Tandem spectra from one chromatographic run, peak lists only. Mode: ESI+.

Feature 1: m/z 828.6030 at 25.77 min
Peak m/z, height
171.1506, 17
227.2520, 100
271.2589, 3
303.2621, 5
359.4156, 6
716.5875, 9
741.6603, 7
768.6803, 3
810.7869, 10
811.8047, 17

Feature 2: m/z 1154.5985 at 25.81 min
Peak m/z, height
435.3426, 34
864.9567, 43
870.6206, 43
876.9801, 99
898.7639, 50
1042.9419, 47
1068.0828, 57
1073.8142, 35
1136.9475, 55
1137.9493, 100

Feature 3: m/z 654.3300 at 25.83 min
Peak m/z, height
90.0623, 3
117.0548, 3
133.0857, 12
140.1433, 8
227.2014, 3
283.2629, 18
309.2785, 83
310.2817, 100
311.2848, 64
542.4324, 3

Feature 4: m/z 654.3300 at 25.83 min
Peak m/z, height
311.3841, 6
542.7130, 4
594.6391, 2
596.9266, 2
598.4378, 4
608.4783, 2
609.6082, 2
635.1478, 2
636.6395, 100
637.6658, 88

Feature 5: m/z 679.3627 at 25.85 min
Peak m/z, height
184.1041, 100
185.1329, 9
567.5624, 28
621.5794, 14
623.5540, 12
632.7308, 9
647.7220, 13
660.7587, 12
661.6627, 32
662.6960, 12

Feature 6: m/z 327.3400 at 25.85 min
Peak m/z, height
133.0554, 14
149.1139, 8
183.0467, 7
201.2516, 25
207.0716, 9
243.2707, 100
251.0704, 14
253.2997, 19
269.1870, 9
285.3553, 18

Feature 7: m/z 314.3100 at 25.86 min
Peak m/z, height
95.0856, 7
97.1013, 3
109.1011, 5
123.1166, 3
128.1067, 2
239.2366, 3
257.2470, 6
258.2509, 4
286.3100, 4
296.2944, 100

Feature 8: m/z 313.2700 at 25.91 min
Peak m/z, height
109.1468, 100
139.1343, 22
173.1000, 9
200.2501, 44
221.2799, 35
240.0953, 17
254.3099, 9
258.1970, 24
296.1012, 13

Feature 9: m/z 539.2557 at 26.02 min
Peak m/z, height
107.0492, 40
131.0492, 4
131.0855, 11
159.0804, 100
175.0152, 22
231.0777, 13
283.2631, 20
284.2663, 7
314.1935, 4
426.3181, 4

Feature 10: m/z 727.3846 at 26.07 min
Peak m/z, height
146.9817, 31
184.0736, 10
369.1829, 14
543.4008, 100
543.4894, 8
544.4035, 51
613.2693, 40
667.3934, 12
668.4033, 7
669.3308, 44

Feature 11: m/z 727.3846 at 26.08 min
Peak m/z, height
543.6662, 7
544.6998, 3
614.7544, 3
628.6864, 6
629.6878, 3
667.5576, 68
668.6575, 36
669.5361, 100
708.6049, 6
709.6763, 11

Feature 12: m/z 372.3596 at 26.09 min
Peak m/z, height
284.2762, 13
286.2736, 9
312.3819, 22
313.3537, 9
316.3697, 100
330.3582, 15
331.3954, 24
355.3920, 97
356.2325, 100
357.1274, 8

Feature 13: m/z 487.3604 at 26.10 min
Peak m/z, height
316.3404, 10
360.3085, 53
361.3951, 31
429.5144, 23
431.3970, 40
441.4533, 12
451.5362, 12
468.5507, 40
469.4966, 100
470.4730, 19

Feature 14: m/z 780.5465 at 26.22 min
Peak m/z, height
171.1867, 47
431.4266, 8
487.5697, 9
597.7842, 9
667.8657, 4
720.8345, 7
721.7686, 51
762.0712, 5
762.9987, 19
763.7914, 100

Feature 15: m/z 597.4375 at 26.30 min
Peak m/z, height
341.2586, 1
521.6783, 1
537.6678, 4
539.4545, 2
541.3730, 2
578.7548, 2
579.6967, 14
580.6087, 100
581.3674, 4

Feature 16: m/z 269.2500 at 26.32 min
Peak m/z, height
168.1094, 8
170.2007, 9
196.0262, 4
211.2672, 10
212.1939, 7
213.2299, 14
223.2819, 16
241.3021, 10
251.2874, 100
252.1758, 18

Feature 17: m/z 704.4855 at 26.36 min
Peak m/z, height
184.1191, 100
184.7982, 14
591.6688, 13
592.6346, 9
619.7161, 3
646.7099, 7
647.7028, 3
685.8395, 7
686.7445, 13
687.6271, 6

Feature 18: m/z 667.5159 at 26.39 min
Peak m/z, height
376.2591, 7
412.2916, 3
440.2880, 9
496.3530, 76
524.3479, 16
529.3849, 13
543.4017, 9
580.4108, 100
607.5118, 4
667.5200, 12

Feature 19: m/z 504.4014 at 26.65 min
Peak m/z, height
361.3183, 10
377.4122, 17
378.3951, 15
391.4647, 12
392.4380, 80
444.5218, 11
459.4755, 23
476.5619, 100
485.7124, 11
487.5017, 43

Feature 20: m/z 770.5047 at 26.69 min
Peak m/z, height
293.1858, 13
376.2596, 100
382.2119, 14
465.2851, 19
466.2697, 93
483.2958, 34
549.3432, 21
567.3533, 36
668.4379, 13
770.5055, 48

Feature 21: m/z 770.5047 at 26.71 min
Peak m/z, height
376.4056, 63
377.0730, 5
465.5069, 11
466.4626, 95
483.5614, 3
549.5067, 19
567.5462, 100
568.4437, 4
668.6293, 94
752.7673, 8

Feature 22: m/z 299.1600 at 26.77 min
Peak m/z, height
149.1362, 92
240.3049, 3
243.1608, 100
243.7852, 7
282.3035, 1

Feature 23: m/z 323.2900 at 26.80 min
Peak m/z, height
109.1459, 6
137.1544, 7
151.1644, 6
165.1945, 7
239.2729, 7
265.2259, 16
267.2545, 10
287.3339, 25
305.3440, 100
306.1957, 5

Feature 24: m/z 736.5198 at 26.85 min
Peak m/z, height
171.1810, 41
171.9363, 3
227.2711, 100
227.9189, 14
431.4711, 3
487.5647, 4
654.6945, 3
676.7944, 3
718.9520, 13
719.7354, 88

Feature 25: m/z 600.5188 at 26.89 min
Peak m/z, height
334.2782, 2
376.3770, 16
446.5377, 19
460.4662, 2
487.6602, 4
488.5650, 100
528.6353, 3
582.6303, 3
583.5635, 4
585.6817, 3

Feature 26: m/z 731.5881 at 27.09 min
Peak m/z, height
465.5069, 2
466.4985, 4
533.5986, 12
577.6556, 4
578.6417, 4
618.9366, 9
619.6822, 100
645.7281, 12
658.7747, 2
713.7411, 2

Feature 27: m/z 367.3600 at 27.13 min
Peak m/z, height
111.1071, 24
151.1532, 32
167.1713, 10
219.2638, 11
233.2920, 9
247.2545, 17
297.2782, 19
309.3609, 18
311.3003, 100

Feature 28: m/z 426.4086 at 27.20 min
Peak m/z, height
310.3817, 11
338.3840, 8
352.4034, 11
363.4278, 24
366.3756, 27
368.4103, 27
370.4286, 73
391.4575, 30
396.4727, 8
409.4789, 100

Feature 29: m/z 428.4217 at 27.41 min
Peak m/z, height
300.3578, 4
312.3490, 4
319.1607, 17
341.1342, 16
343.4089, 4
354.4147, 4
368.3886, 6
369.4144, 5
372.4270, 100
375.3483, 4

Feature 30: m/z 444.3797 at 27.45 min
Peak m/z, height
318.2762, 11
351.4203, 6
371.3762, 6
381.3841, 6
387.4701, 7
388.4198, 22
408.7082, 7
425.4547, 12
426.5024, 100
435.4760, 6

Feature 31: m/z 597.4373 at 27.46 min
Peak m/z, height
534.7109, 12
537.6732, 11
539.6102, 12
541.2479, 22
552.6008, 6
562.6545, 6
572.6160, 10
578.7216, 9
579.6244, 57
580.6524, 100

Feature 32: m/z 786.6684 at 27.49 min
Peak m/z, height
184.0732, 54
408.2954, 6
409.3032, 2
476.3576, 31
520.4203, 3
562.4180, 100
588.4822, 4
632.5449, 4
674.5438, 78
786.6693, 96

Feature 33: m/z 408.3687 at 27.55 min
Peak m/z, height
220.2579, 9
221.2610, 43
222.2608, 11
249.2793, 14
250.2667, 53
266.2782, 36
363.3930, 100
364.3228, 3
391.4586, 71
406.4178, 20

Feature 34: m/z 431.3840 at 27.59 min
Peak m/z, height
95.1062, 4
131.0896, 3
163.1918, 7
198.2524, 4
227.2114, 3
242.8295, 3
244.2339, 100
245.1714, 8
319.0559, 2
321.1239, 4

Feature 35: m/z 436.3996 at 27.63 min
Peak m/z, height
313.3476, 7
314.3555, 12
380.4176, 1
389.7960, 2
391.4755, 100
392.0915, 5
419.3290, 3

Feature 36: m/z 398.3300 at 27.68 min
Peak m/z, height
191.1967, 2
193.2221, 1
207.2572, 2
298.3435, 1
381.4147, 100
382.3243, 2

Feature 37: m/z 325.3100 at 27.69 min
Peak m/z, height
95.0856, 32
97.1012, 26
109.1012, 42
111.1169, 19
121.1012, 18
123.1169, 44
129.0910, 22
137.1324, 20
149.1325, 16
325.3076, 100

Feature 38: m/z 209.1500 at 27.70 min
Peak m/z, height
111.0172, 21
111.8430, 4
133.1369, 16
133.9880, 4
134.9857, 10
136.1224, 4
149.1379, 100
179.1093, 4
192.1742, 67
192.9273, 13

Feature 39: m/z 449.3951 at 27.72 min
Peak m/z, height
225.1570, 10
239.2846, 4
333.3770, 3
337.4013, 85
389.4182, 8
393.3670, 22
413.4295, 9
430.5266, 5
431.5139, 100
432.3617, 10

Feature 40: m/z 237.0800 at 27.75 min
Peak m/z, height
116.9681, 52
134.9786, 8
152.9892, 2
195.0360, 100
237.0833, 14

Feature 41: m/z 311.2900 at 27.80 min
Peak m/z, height
95.0680, 29
97.1175, 34
123.1100, 44
139.1386, 17
143.1390, 32
151.0974, 39
169.2037, 27
255.2991, 100
269.3087, 20
294.2919, 25

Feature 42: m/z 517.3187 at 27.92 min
Peak m/z, height
106.9138, 40
109.1016, 48
121.1014, 42
123.0808, 46
123.1166, 83
149.0596, 61
149.1337, 52
251.0469, 100
291.0650, 79
435.3079, 65

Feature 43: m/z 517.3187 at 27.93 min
Peak m/z, height
377.3635, 16
391.4123, 11
443.4775, 10
459.5077, 14
460.7075, 10
461.5296, 26
471.5773, 9
481.6908, 9
498.5583, 19
499.5670, 100

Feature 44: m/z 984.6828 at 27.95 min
Peak m/z, height
199.2340, 21
227.2729, 100
228.1802, 7
331.3406, 5
359.4386, 4
459.5080, 4
872.1191, 4
949.9125, 4
967.0798, 12
967.9469, 47

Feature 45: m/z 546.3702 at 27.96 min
Peak m/z, height
458.7997, 8
459.4690, 48
483.5284, 11
487.5721, 24
488.7466, 13
490.4993, 28
501.4456, 16
527.6258, 43
528.6753, 100
529.5642, 89

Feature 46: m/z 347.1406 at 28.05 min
Peak m/z, height
151.1355, 2
165.1539, 6
179.2110, 3
206.2564, 7
207.2495, 6
253.1978, 2
263.2803, 3
291.1724, 100
292.0051, 4
328.3952, 4

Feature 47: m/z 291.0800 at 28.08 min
Peak m/z, height
109.1480, 10
123.1429, 10
137.1183, 16
165.1835, 9
167.1742, 6
175.1712, 9
179.2220, 14
205.2457, 6
263.2135, 11
273.3379, 100

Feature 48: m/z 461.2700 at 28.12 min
Peak m/z, height
123.1165, 4
140.1436, 3
149.0607, 2
348.1427, 8
349.1463, 13
404.2068, 30
405.2094, 100
442.4226, 2
443.3875, 4
461.2654, 18

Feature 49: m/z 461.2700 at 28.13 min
Peak m/z, height
403.4402, 12
404.4033, 76
405.3961, 100
443.5290, 6

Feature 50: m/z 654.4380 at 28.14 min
Peak m/z, height
195.1302, 7
196.2285, 100
196.9489, 5
542.5677, 4
582.6910, 9
594.6918, 5
596.7268, 5
636.6284, 19
637.5822, 34
645.6665, 4

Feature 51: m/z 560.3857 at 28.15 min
Peak m/z, height
460.5423, 14
500.5627, 13
503.5444, 18
504.4970, 17
514.7958, 14
515.7049, 20
525.5567, 17
541.6103, 52
542.6068, 100
543.5868, 44

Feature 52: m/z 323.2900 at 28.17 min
Peak m/z, height
109.1469, 55
123.1279, 93
127.1709, 27
137.1508, 69
151.1950, 83
169.1331, 47
183.1929, 100
193.1961, 65
266.2908, 25
306.1478, 83

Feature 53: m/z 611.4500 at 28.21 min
Peak m/z, height
149.0446, 12
199.1324, 14
213.1482, 13
221.0840, 17
239.0948, 13
299.0617, 14
300.0615, 13
309.2785, 32
355.0695, 69
356.0699, 100

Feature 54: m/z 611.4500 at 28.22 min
Peak m/z, height
355.2536, 24
356.2435, 39
553.5435, 5
571.0302, 3
578.3102, 4
579.5415, 4
587.2177, 7
593.7864, 11
594.6740, 100
595.5677, 6

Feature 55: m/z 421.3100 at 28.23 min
Peak m/z, height
293.2947, 5
299.3151, 4
347.2466, 5
351.3201, 8
361.4255, 8
363.4287, 7
365.3457, 16
376.4388, 12
385.4615, 20
403.4865, 100

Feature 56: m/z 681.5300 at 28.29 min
Peak m/z, height
117.0911, 5
133.0860, 26
140.1441, 3
177.1121, 11
184.0727, 10
313.1648, 3
376.2614, 4
510.3679, 28
594.4254, 100
681.5361, 19

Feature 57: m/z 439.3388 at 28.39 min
Peak m/z, height
211.2640, 7
295.3397, 5
365.4453, 14
381.4026, 8
382.4701, 10
383.3461, 54
394.4819, 7
420.4878, 33
421.5055, 100
422.4883, 9

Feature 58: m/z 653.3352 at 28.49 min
Peak m/z, height
171.1752, 15
228.2702, 6
367.3477, 5
447.3628, 7
582.1533, 9
594.6763, 16
595.7183, 7
597.5026, 100
621.5884, 6
635.7794, 7

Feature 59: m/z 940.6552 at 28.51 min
Peak m/z, height
199.2170, 70
340.1559, 8
359.4061, 5
459.4987, 6
487.5768, 4
531.5729, 8
566.3351, 100
584.2904, 8
923.2487, 25
923.9110, 59

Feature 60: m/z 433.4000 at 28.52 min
Peak m/z, height
123.1295, 34
149.1677, 32
211.1010, 8
319.3644, 15
321.1566, 25
323.1226, 20
377.3683, 44
388.6572, 8
389.6622, 9
416.4879, 100

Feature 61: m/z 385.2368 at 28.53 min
Peak m/z, height
217.1837, 15
231.2403, 7
287.2399, 7
301.3006, 8
315.3441, 14
325.3820, 10
327.0930, 8
329.3194, 23
367.4409, 100
368.3710, 10

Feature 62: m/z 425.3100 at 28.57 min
Peak m/z, height
140.1434, 70
141.1467, 36
142.1501, 2
149.0599, 2
177.1274, 3
217.1573, 2
325.2355, 3
341.2474, 8
369.2457, 4
425.3047, 100

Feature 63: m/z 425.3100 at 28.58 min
Peak m/z, height
135.1597, 1
191.0916, 1
195.2021, 10
217.2284, 3
219.2790, 5
285.1734, 3
303.3355, 6
350.6588, 5
369.4308, 100
370.1158, 2

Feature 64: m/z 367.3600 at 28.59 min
Peak m/z, height
125.0864, 46
127.1612, 18
151.1967, 100
166.0252, 12
211.2466, 26
239.2621, 29
293.3269, 20
307.3635, 46
332.4117, 14

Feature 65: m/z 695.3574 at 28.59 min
Peak m/z, height
102.1278, 100
425.1871, 4
443.1982, 3
481.2494, 11
499.2597, 16
510.3668, 3
537.3112, 9
555.3228, 11
593.3747, 3
639.3773, 2

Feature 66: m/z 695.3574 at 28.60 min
Peak m/z, height
537.5028, 18
593.5608, 88
594.6122, 49
595.6885, 36
597.6370, 17
635.7300, 17
637.6719, 12
639.5164, 100
676.7534, 16
677.6407, 56

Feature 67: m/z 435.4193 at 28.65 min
Peak m/z, height
95.1283, 22
109.1350, 100
123.1472, 71
275.3351, 44
293.3242, 29
311.3820, 43
313.3559, 30
323.1656, 39
379.4319, 75
416.6725, 33

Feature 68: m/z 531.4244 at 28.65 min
Peak m/z, height
140.1070, 26
265.1772, 12
377.2563, 2
377.3025, 10
404.2768, 11
419.3002, 100
531.4258, 52

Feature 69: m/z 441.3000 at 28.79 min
Peak m/z, height
195.2041, 2
233.2761, 3
367.4146, 4
381.4105, 4
385.4114, 100
386.3614, 4
413.4871, 1
422.6568, 2

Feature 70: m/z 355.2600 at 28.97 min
Peak m/z, height
103.1382, 4
243.2610, 4
253.2872, 13
269.2940, 15
271.2742, 17
273.3222, 6
281.2954, 7
295.3473, 7
299.3106, 100
338.3759, 5

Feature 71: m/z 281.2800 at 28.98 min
Peak m/z, height
81.0727, 51
109.1119, 74
137.1447, 48
151.1960, 48
205.1585, 32
206.2223, 45
207.2206, 100
221.2804, 17
225.1190, 35
262.7263, 18

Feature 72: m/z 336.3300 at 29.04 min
Peak m/z, height
149.1681, 40
161.2027, 58
164.1583, 100
166.2075, 86
167.8243, 42
209.9033, 51
320.0893, 44

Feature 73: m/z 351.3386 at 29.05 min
Peak m/z, height
170.2082, 21
184.2233, 21
198.2292, 33
212.2657, 45
226.2773, 56
240.2752, 68
254.3149, 66
296.3444, 56
334.4119, 100
335.3784, 36

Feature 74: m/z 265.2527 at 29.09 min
Peak m/z, height
123.1528, 6
149.1791, 8
151.1259, 5
153.1427, 7
163.1974, 8
191.2263, 6
208.2030, 9
209.2575, 5
222.1824, 5
247.3010, 100

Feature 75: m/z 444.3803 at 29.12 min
Peak m/z, height
109.1012, 41
296.3307, 27
300.3259, 100
311.2950, 5
356.3517, 5
386.3636, 11
387.2038, 5
388.2090, 24
408.4202, 5
426.4306, 67

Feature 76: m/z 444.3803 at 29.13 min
Peak m/z, height
223.2309, 17
224.2363, 15
318.3615, 9
384.4181, 20
386.4725, 43
387.3777, 32
388.3658, 100
399.4738, 9
425.6514, 14
427.4193, 36

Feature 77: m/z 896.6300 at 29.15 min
Peak m/z, height
199.2154, 55
227.2845, 100
359.4442, 3
459.4871, 3
487.4619, 5
531.5532, 3
653.6521, 3
837.7882, 4
878.9736, 8
879.8193, 37

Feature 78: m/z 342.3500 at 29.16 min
Peak m/z, height
136.9974, 14
155.1373, 11
230.2686, 9
257.2965, 11
264.2594, 8
287.2157, 8
307.3488, 28
325.3714, 100
326.0685, 8
333.0764, 8

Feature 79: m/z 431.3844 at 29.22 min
Peak m/z, height
163.2132, 11
173.2031, 18
198.2329, 9
209.2151, 8
227.2513, 14
244.1992, 100
244.9254, 11
321.0739, 13
343.2618, 9
413.4501, 40

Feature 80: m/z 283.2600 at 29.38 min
Peak m/z, height
129.1147, 2
143.1133, 3
157.0901, 3
171.1613, 7
185.2240, 9
199.2379, 9
213.2193, 10
227.2542, 8
265.3099, 100
266.2663, 3

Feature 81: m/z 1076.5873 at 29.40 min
Peak m/z, height
341.2940, 8
625.6113, 17
741.6805, 8
759.6909, 21
775.6763, 8
909.7206, 24
947.8604, 8
1003.8018, 8
1041.7704, 28
1059.7836, 100

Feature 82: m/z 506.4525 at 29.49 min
Peak m/z, height
239.1977, 1
281.1957, 2
282.2035, 7
351.3232, 3
352.3264, 1
393.3214, 3
394.3272, 10
506.4531, 100

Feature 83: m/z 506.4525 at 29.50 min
Peak m/z, height
281.3530, 100
395.7726, 5
434.6597, 5
446.5256, 5
450.5192, 5
461.6619, 6
487.6899, 5
488.5970, 27
489.5641, 6
491.6930, 5

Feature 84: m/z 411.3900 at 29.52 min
Peak m/z, height
144.9706, 23
217.1319, 100
257.2906, 33
287.2909, 25
335.3134, 12
341.3781, 13
355.4358, 91
369.4485, 25
370.3914, 26
379.3827, 20

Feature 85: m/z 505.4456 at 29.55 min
Peak m/z, height
281.3121, 26
282.1381, 2
393.4705, 100
394.2199, 8
487.5766, 4
490.5785, 2

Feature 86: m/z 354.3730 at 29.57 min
Peak m/z, height
103.1102, 100
111.0331, 10
123.1624, 13
125.1584, 6
175.0905, 75
211.2688, 6
225.2603, 6
295.3214, 10
298.3308, 6
337.3539, 68

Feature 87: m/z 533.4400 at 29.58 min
Peak m/z, height
140.1068, 9
267.1926, 6
281.1959, 3
294.1671, 9
309.1906, 37
379.3174, 8
393.3210, 2
421.3156, 51
505.4459, 4
533.4414, 100

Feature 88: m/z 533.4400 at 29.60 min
Peak m/z, height
294.2797, 19
309.3332, 100
310.2922, 8
420.7553, 17
475.5542, 15
477.4800, 9
487.5472, 9
497.6723, 8
505.6801, 20
514.7706, 7

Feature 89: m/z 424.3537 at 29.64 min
Peak m/z, height
349.3943, 4
367.4274, 9
368.3456, 21
405.4568, 19
406.5011, 100

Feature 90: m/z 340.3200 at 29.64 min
Peak m/z, height
99.1081, 35
106.0841, 27
113.8519, 12
184.9088, 10
282.1795, 23
283.0446, 100
297.1504, 12
299.1661, 10
309.3800, 61
334.9604, 8

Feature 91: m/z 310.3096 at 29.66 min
Peak m/z, height
72.0231, 26
114.0621, 17
137.1400, 22
151.1819, 17
152.1320, 25
165.1990, 27
170.2195, 53
198.2411, 100
250.2808, 37
293.3601, 43

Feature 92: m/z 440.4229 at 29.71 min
Peak m/z, height
377.4339, 6
380.4283, 8
382.4699, 57
383.4269, 7
384.3168, 18
395.4296, 11
405.4837, 12
422.4955, 100
423.4557, 66
425.5196, 5

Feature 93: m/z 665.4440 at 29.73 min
Peak m/z, height
552.6003, 8
553.5401, 8
604.7064, 16
605.6439, 36
607.6346, 19
608.5549, 13
609.5947, 76
646.7928, 100
647.7485, 79
648.6544, 9

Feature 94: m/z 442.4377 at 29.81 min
Peak m/z, height
298.3696, 6
385.3406, 8
386.3803, 37
396.4707, 8
397.4426, 16
407.4656, 7
414.5089, 18
424.4364, 100
425.4936, 42
426.4908, 9

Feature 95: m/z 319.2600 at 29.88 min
Peak m/z, height
123.0968, 6
135.0627, 35
151.1502, 26
161.1645, 6
165.1510, 60
175.1811, 54
189.1500, 11
217.2476, 14
263.3272, 10
301.3515, 100

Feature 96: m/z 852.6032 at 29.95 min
Peak m/z, height
199.2064, 100
199.9943, 5
331.4102, 3
459.4463, 8
487.5166, 10
503.5704, 4
531.6436, 6
793.8075, 3
834.9895, 12
835.8345, 71

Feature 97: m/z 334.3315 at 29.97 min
Peak m/z, height
124.1346, 9
180.1812, 8
207.2473, 8
220.2068, 8
248.2851, 11
250.2684, 30
274.3257, 7
292.3187, 7
316.3700, 100
317.3832, 97

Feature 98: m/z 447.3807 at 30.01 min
Peak m/z, height
109.1358, 3
249.3046, 2
335.4113, 8
387.4409, 8
390.4236, 4
391.4132, 21
415.4191, 5
429.5171, 100
430.5098, 14
431.3387, 21

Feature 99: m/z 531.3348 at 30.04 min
Peak m/z, height
377.3976, 2
401.3099, 2
418.4650, 5
419.5027, 2
441.4329, 5
446.5233, 12
457.5287, 2
475.4279, 100
497.5189, 2
513.5941, 5

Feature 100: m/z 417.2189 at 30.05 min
Peak m/z, height
305.3018, 4
319.2718, 6
361.3492, 100
363.3010, 13
375.3296, 9

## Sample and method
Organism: Homo sapiens
Acquired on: LTQ Orbitrap Velos
Time: 24 h
Treatment: icMERS-CoV infection
Method: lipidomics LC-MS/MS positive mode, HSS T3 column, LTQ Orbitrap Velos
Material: primary human airway epithelial cells
Data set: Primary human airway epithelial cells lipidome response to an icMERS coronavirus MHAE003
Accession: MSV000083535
